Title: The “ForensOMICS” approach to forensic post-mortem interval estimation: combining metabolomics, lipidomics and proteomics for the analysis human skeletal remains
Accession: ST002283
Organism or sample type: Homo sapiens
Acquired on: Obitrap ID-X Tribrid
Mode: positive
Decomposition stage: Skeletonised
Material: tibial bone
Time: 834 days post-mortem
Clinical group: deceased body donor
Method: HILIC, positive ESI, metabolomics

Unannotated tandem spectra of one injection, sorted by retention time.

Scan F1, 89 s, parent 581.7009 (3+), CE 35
top (70-100%): m/z 173.4586
high (30-70%): m/z 177.1114
mid (10-30%): m/z 173.4675, 199.1246, 221.1376, 224.2064, 235.3346, 243.1500, 386.6186, 432.5154, 445.2836, 455.6505, 481.4685, 879.1119, 1182.0757, 1729.8121
low (0-10%): m/z 192.5187, 199.6243

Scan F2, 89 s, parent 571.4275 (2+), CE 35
top (70-100%): m/z 133.0853, 173.4592
mid (10-30%): m/z 131.0695, 177.1117, 209.0432, 213.8040, 221.1373, 351.2758, 360.4037, 471.9162, 528.6195, 563.4144, 949.7220
low (0-10%): m/z 112.6505, 115.1181, 125.7530, 129.2484, 141.9592

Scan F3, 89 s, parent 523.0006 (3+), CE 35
top (70-100%): m/z 133.0853, 173.4642
high (30-70%): m/z 177.1114
mid (10-30%): m/z 133.0803, 135.1340, 137.5094, 138.0938, 173.4550, 175.6946, 270.4144, 353.2157, 552.8698, 1249.6790, 1461.9801, 1502.1388

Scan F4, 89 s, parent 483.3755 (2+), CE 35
top (70-100%): m/z 133.0852
high (30-70%): m/z 173.4581, 173.4664, 177.1115, 221.1368, 283.1738
mid (10-30%): m/z 99.3549, 101.9107, 115.8368, 139.9441, 161.5674, 163.9247, 199.1235, 284.1782, 328.8881, 503.3060

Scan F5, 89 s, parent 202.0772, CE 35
top (70-100%): m/z 202.0769
low (0-10%): m/z 56.0306, 75.9610, 137.1376, 140.9326

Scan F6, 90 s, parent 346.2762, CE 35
top (70-100%): m/z 75.0256, 93.0360, 304.2294
high (30-70%): m/z 75.0058, 92.9667, 117.0725, 177.8593, 251.9892

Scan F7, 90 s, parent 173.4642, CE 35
top (70-100%): m/z 52.9418, 67.9173, 79.0320, 87.0472, 99.9614, 103.9538, 112.8980, 127.8576, 147.0947

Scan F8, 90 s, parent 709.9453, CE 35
top (70-100%): m/z 89.0598
high (30-70%): m/z 133.0862
mid (10-30%): m/z 87.0439, 177.1122, 181.8566, 201.8542, 496.2686, 664.4577, 684.3519

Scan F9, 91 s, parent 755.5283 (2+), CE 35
top (70-100%): m/z 173.4636
mid (10-30%): m/z 133.0853, 136.3831, 173.4546, 177.1115, 202.6365, 212.5473, 224.4895, 260.5112, 260.7958, 323.9606, 376.7390, 398.3194, 433.4995, 479.8286, 597.0669, 688.8934, 702.1472

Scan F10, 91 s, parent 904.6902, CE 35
top (70-100%): m/z 133.0856, 177.1114, 385.4407, 826.4691, 869.5743
high (30-70%): m/z 110.9058, 112.8417, 113.8871, 135.1273, 152.1939, 167.1217, 196.2382, 211.8090, 231.1696, 246.9806, 280.9348, 480.1623, 622.9155

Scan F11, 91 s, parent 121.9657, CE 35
top (70-100%): m/z 53.1854, 62.6713, 65.4722, 83.7176, 85.4322, 88.3587, 110.5798, 111.2650, 118.7630

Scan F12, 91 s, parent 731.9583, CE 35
top (70-100%): m/z 89.0599
high (30-70%): m/z 133.0862, 177.1127
mid (10-30%): m/z 87.0439, 123.0934, 221.1385, 226.2059, 355.8437, 410.2300, 585.2258

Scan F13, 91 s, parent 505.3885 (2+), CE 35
top (70-100%): m/z 133.0853, 173.4571
high (30-70%): m/z 173.4666, 177.1114, 362.2216
mid (10-30%): m/z 199.1243, 221.1373, 292.4324, 327.1981, 362.7239, 381.7441, 547.3307, 696.4348, 824.3063, 827.3778, 834.2405, 865.9053, 869.5941

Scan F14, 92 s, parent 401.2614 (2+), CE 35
top (70-100%): m/z 89.0593, 133.0851, 147.3454, 147.3543, 147.3636, 147.3730, 173.4639
high (30-70%): m/z 147.3358, 173.4566, 176.1503, 196.0913, 210.4869, 224.9927, 341.6957, 426.5234, 454.2766, 698.1537, 739.0469

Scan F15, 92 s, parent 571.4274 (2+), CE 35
top (70-100%): m/z 173.4595
high (30-70%): m/z 133.0853, 177.1112
mid (10-30%): m/z 221.1376, 563.4157, 696.4207, 785.4817
low (0-10%): m/z 134.0888, 199.6272, 225.5296, 229.6505, 267.1827, 309.1892, 341.1934, 392.5567, 645.6787, 877.4351, 943.8055

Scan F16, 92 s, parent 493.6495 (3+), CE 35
top (70-100%): m/z 173.4648
high (30-70%): m/z 133.0853, 173.4554
mid (10-30%): m/z 167.8074, 177.1114, 182.3842, 194.2057, 299.0418, 311.6354, 318.7921, 331.9282, 495.9025, 698.2466, 752.8605, 941.6511, 955.6452, 1009.3924, 1018.8071

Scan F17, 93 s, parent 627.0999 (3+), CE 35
top (70-100%): m/z 173.4626
mid (10-30%): m/z 609.8141, 1270.8572, 1580.2031
low (0-10%): m/z 165.1437, 214.1241, 248.1202, 277.2506, 484.9247, 621.8992

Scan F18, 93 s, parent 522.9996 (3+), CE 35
top (70-100%): m/z 173.4605
high (30-70%): m/z 133.0852, 177.1115
mid (10-30%): m/z 163.1774, 175.3006, 186.4079, 221.1372, 226.6666, 266.0737, 285.2816, 285.3079, 320.5368, 336.1173, 478.5607, 1033.7748, 1063.2751, 1158.8848, 1212.2644

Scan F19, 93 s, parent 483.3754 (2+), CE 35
top (70-100%): m/z 133.0851, 173.4583
high (30-70%): m/z 177.1113, 208.0709, 209.3456, 221.1678, 232.3441, 283.1743, 284.1776, 340.2079, 393.8165, 639.1250, 643.0034
mid (10-30%): m/z 107.4381, 139.2789, 214.5646, 224.9560, 239.1000

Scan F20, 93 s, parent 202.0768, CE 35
top (70-100%): m/z 202.0769
low (0-10%): m/z 56.0608, 60.8882, 68.9628, 84.8639, 84.8670, 149.0913

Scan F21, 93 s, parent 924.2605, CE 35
top (70-100%): m/z 355.0690
high (30-70%): m/z 285.0085, 359.0267, 371.1009, 429.0896
mid (10-30%): m/z 108.9060, 121.8862, 134.1688, 194.1754, 225.0418, 269.8792, 299.0598, 314.9951, 329.0323, 416.2195, 443.8064, 619.4258, 655.1541

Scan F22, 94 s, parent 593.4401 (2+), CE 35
top (70-100%): m/z 133.0852, 147.3611
high (30-70%): m/z 147.3435, 147.3527, 147.3706, 151.5596, 173.4564, 173.4642, 177.1113, 364.5594, 391.4236, 398.0027, 520.1315, 776.8484, 1157.5223
mid (10-30%): m/z 147.3354, 181.2043, 193.9652

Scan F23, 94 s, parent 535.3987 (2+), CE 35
top (70-100%): m/z 133.0853, 299.0613
high (30-70%): m/z 147.3572, 147.3672, 147.3762, 173.4592, 177.1114, 221.1375, 314.0948, 324.9318, 329.0864, 373.2042, 377.9711, 415.0374, 503.1049, 800.0778, 1064.5425
mid (10-30%): m/z 147.3861

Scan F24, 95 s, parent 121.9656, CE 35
top (70-100%): m/z 53.8616, 68.7930, 70.2623, 80.0491, 83.1830, 86.4081, 91.4634, 91.4758, 101.4941, 103.5305

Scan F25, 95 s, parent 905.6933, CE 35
top (70-100%): m/z 355.0698, 905.6903
high (30-70%): m/z 133.0854, 239.0944, 299.0609, 429.0876, 888.6698
mid (10-30%): m/z 97.8951, 140.1695, 160.0065, 225.0421, 232.0509, 338.4108, 359.0299, 414.7683, 417.2899, 556.6315, 781.0596

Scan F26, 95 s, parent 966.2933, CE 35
top (70-100%): m/z 259.1674, 279.9179, 304.2974, 304.9701, 359.0945, 424.3253, 478.4321, 906.0817
high (30-70%): m/z 147.0343, 188.0026, 191.8293

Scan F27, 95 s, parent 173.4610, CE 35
top (70-100%): m/z 55.0178, 110.0321, 119.0568

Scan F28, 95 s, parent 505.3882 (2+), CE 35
top (70-100%): m/z 173.4628
high (30-70%): m/z 133.0852
mid (10-30%): m/z 177.1115, 221.1373, 362.2209, 547.3286
low (0-10%): m/z 117.0901, 199.1240, 216.5690, 268.9724, 282.7539, 337.7048, 362.7239, 378.5227, 515.2056, 571.2299, 606.3533, 635.3804

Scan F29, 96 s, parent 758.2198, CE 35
top (70-100%): m/z 299.0604
high (30-70%): m/z 359.0275, 503.1064
mid (10-30%): m/z 91.0567, 149.0441, 167.0546, 221.0834, 225.0418, 239.0937, 281.0499, 285.0085, 344.9751, 355.0686, 415.0358, 429.0873
low (0-10%): m/z 283.0296, 341.0168, 758.2175

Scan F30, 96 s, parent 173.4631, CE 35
top (70-100%): m/z 173.4655
mid (10-30%): m/z 50.4267, 53.9105, 54.2354, 54.8233, 55.3034, 60.3472, 62.0461, 62.2829, 68.6584, 149.4772, 163.3454

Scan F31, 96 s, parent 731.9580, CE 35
top (70-100%): m/z 89.0599
high (30-70%): m/z 87.0441, 133.0860
mid (10-30%): m/z 119.0164, 167.9503, 172.1709, 177.1126, 469.7477, 518.6669, 591.6071, 690.6537

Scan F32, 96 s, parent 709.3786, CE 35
top (70-100%): m/z 664.4603
high (30-70%): m/z 495.2688, 496.2718, 552.3344, 608.3972
mid (10-30%): m/z 383.1431, 384.1468, 439.2055, 440.2092, 551.3311
low (0-10%): m/z 89.0597, 327.0795, 328.0829, 496.2293, 607.3937, 663.4573, 664.3604, 709.3846

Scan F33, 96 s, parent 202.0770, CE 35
top (70-100%): m/z 202.0770
low (0-10%): m/z 103.8993, 121.1618, 169.8631, 194.8436

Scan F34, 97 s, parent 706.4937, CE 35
top (70-100%): m/z 495.2686
high (30-70%): m/z 383.1435, 439.2060, 551.3312, 607.3926, 663.4579
mid (10-30%): m/z 283.2635, 327.0779
low (0-10%): m/z 181.8017, 336.2591, 345.9573, 401.0182, 406.9235, 599.0546

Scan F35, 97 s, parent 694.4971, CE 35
top (70-100%): m/z 495.2640, 663.4510
high (30-70%): m/z 439.2023, 551.3271, 607.3884
mid (10-30%): m/z 327.0774, 383.1400
low (0-10%): m/z 112.8462, 147.1173, 192.1684, 194.7917, 232.1687, 342.6816, 583.4263

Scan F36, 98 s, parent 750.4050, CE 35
top (70-100%): m/z 710.3810
mid (10-30%): m/z 694.3500
low (0-10%): m/z 88.0751, 472.1533, 487.1825, 488.1834, 496.2676, 654.3197, 664.4542, 678.3165, 693.3444, 709.3765

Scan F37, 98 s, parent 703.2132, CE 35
top (70-100%): m/z 89.0599
high (30-70%): m/z 133.0863
mid (10-30%): m/z 85.1012, 87.0443, 91.0573, 177.1126, 225.0435, 285.0100, 299.0633, 355.0724, 356.0727, 359.0292, 372.1049, 430.0904
low (0-10%): m/z 221.1383, 235.8072, 341.3424, 360.0295

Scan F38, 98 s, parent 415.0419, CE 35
top (70-100%): m/z 116.0521, 415.0414
high (30-70%): m/z 172.1146
mid (10-30%): m/z 88.0210, 229.9719
low (0-10%): m/z 119.1044, 128.1426, 214.0104, 286.0345, 339.0969, 359.0400, 369.9255, 380.4157

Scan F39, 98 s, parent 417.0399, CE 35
top (70-100%): m/z 417.0391
high (30-70%): m/z 116.0521, 172.1145
mid (10-30%): m/z 88.0210
low (0-10%): m/z 82.0162, 91.9001, 118.0477, 128.1426, 174.1102, 181.2280, 231.9697, 287.7757, 288.0323, 348.7726

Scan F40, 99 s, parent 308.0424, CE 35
top (70-100%): m/z 285.0264
high (30-70%): m/z 204.0868
mid (10-30%): m/z 170.0993, 180.0438, 242.9803, 284.0193, 308.0431
low (0-10%): m/z 70.9640, 107.1341, 160.8836, 164.0122, 208.0743, 234.0357, 292.1624

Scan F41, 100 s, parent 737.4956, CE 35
top (70-100%): m/z 159.9747, 221.8197, 278.8421, 294.7628, 364.8908, 513.4140
high (30-70%): m/z 90.8913, 93.9702, 115.0360, 115.8780

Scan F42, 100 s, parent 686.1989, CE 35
top (70-100%): m/z 89.0592, 431.0873
high (30-70%): m/z 85.1009, 91.0570, 149.0438, 225.0426, 239.0930, 299.0611, 355.0691, 357.0674, 359.0267, 361.0252, 429.0869
mid (10-30%): m/z 90.0623, 104.9850, 253.7908, 268.7898, 588.3622

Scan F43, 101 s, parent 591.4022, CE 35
top (70-100%): m/z 85.9157, 143.1053, 259.8585, 456.2220, 486.2646, 513.0020

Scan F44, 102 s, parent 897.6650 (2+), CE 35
top (70-100%): m/z 173.4633
high (30-70%): m/z 1050.3094, 1340.0084
mid (10-30%): m/z 191.3186, 253.6894, 268.9832, 279.4041, 284.2069, 333.2467, 407.5479, 598.4871, 638.7698, 755.7330, 1022.9022, 1040.8257, 1144.9656, 1516.3634, 1570.5457

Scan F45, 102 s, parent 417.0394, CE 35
top (70-100%): m/z 417.0390
high (30-70%): m/z 116.0521, 172.1145
mid (10-30%): m/z 88.0210
low (0-10%): m/z 118.0479, 123.1168, 128.1426, 137.0757, 149.0225, 158.8198, 158.9308, 231.9699, 258.7374, 281.2329, 282.2772, 283.2757, 288.0332, 364.1893

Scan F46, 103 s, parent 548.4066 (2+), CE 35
top (70-100%): m/z 133.0852, 210.1845, 992.7416
high (30-70%): m/z 173.4598, 177.1113, 211.1877, 1078.7761
mid (10-30%): m/z 131.0697, 147.3569, 221.1370, 227.2110, 385.3680, 531.4935, 694.4211, 738.4468, 740.4619, 975.7158, 993.7433

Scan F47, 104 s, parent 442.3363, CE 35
top (70-100%): m/z 127.8426, 196.0218, 261.9447, 263.7061, 317.1241

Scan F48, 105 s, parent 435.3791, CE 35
top (70-100%): m/z 71.0852, 89.0593
high (30-70%): m/z 82.1034, 97.0578, 168.8071, 183.8584, 185.9370, 222.7817, 259.2859, 291.1277

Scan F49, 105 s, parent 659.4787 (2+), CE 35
top (70-100%): m/z 661.4833
low (0-10%): m/z 173.4586, 277.3910, 305.5538, 425.1204, 440.0355, 590.8171, 851.6598, 897.3162, 1258.7177

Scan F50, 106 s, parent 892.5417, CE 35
top (70-100%): m/z 105.0697, 155.8897, 177.2266, 456.7728, 588.1318, 820.3694
high (30-70%): m/z 100.9741, 118.9651, 130.0688

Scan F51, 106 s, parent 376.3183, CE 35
top (70-100%): m/z 376.3178
low (0-10%): m/z 66.9194, 71.0850, 89.0592, 136.8953, 149.0585, 288.1345, 298.8787

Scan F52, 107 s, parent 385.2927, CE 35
top (70-100%): m/z 385.2917
mid (10-30%): m/z 324.3247
low (0-10%): m/z 87.1199, 135.8207, 232.1106, 255.8715, 368.3025

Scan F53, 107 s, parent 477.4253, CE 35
top (70-100%): m/z 89.0593, 133.0852
high (30-70%): m/z 73.8753, 79.1017, 92.0575, 97.9052, 158.1245, 231.0447, 321.2558, 344.7415

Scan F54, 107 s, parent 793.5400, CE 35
top (70-100%): m/z 180.7863, 272.8958, 298.2751, 303.2564, 315.9566, 695.5896
high (30-70%): m/z 89.0591, 102.9495, 110.9969, 174.0942

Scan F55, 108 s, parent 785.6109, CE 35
top (70-100%): m/z 89.0593, 182.8231, 310.2809, 323.6686, 432.5020, 460.5523, 564.0934, 676.1152, 686.3766
high (30-70%): m/z 87.0728, 106.8908, 110.9647

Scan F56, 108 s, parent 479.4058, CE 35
top (70-100%): m/z 89.0593, 133.0853
high (30-70%): m/z 145.1809, 241.2137, 241.8988, 273.2450, 276.1510, 285.9701, 294.8773, 335.9151, 345.2247, 405.9724

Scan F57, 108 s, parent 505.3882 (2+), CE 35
top (70-100%): m/z 133.0852
high (30-70%): m/z 177.1113, 221.1375, 362.2217
mid (10-30%): m/z 173.4561, 173.4659, 199.1243, 341.3404, 459.2790, 496.8763, 503.3053, 547.3311, 591.3569, 635.3821, 652.4083
low (0-10%): m/z 362.7209, 608.3831, 860.6630

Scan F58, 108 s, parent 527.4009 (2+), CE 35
top (70-100%): m/z 133.0852
high (30-70%): m/z 173.4564, 177.1113, 221.1374, 384.2348
mid (10-30%): m/z 173.4660, 199.1245, 243.1507, 265.1635, 353.2152, 510.4058, 518.8882, 547.3310, 591.3569, 635.3823, 652.4073, 696.4362, 904.6938

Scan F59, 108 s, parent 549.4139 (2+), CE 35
top (70-100%): m/z 133.0852
high (30-70%): m/z 177.1113
mid (10-30%): m/z 173.4607, 199.1243, 221.1375, 265.1638, 341.3407, 406.2476, 406.7504, 540.9010, 591.3569, 635.3820, 679.4106
low (0-10%): m/z 117.0903, 547.3308, 652.4090, 816.6355, 860.6627

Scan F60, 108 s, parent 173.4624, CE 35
top (70-100%): m/z 59.0488
mid (10-30%): m/z 57.0697, 90.0163, 164.9841
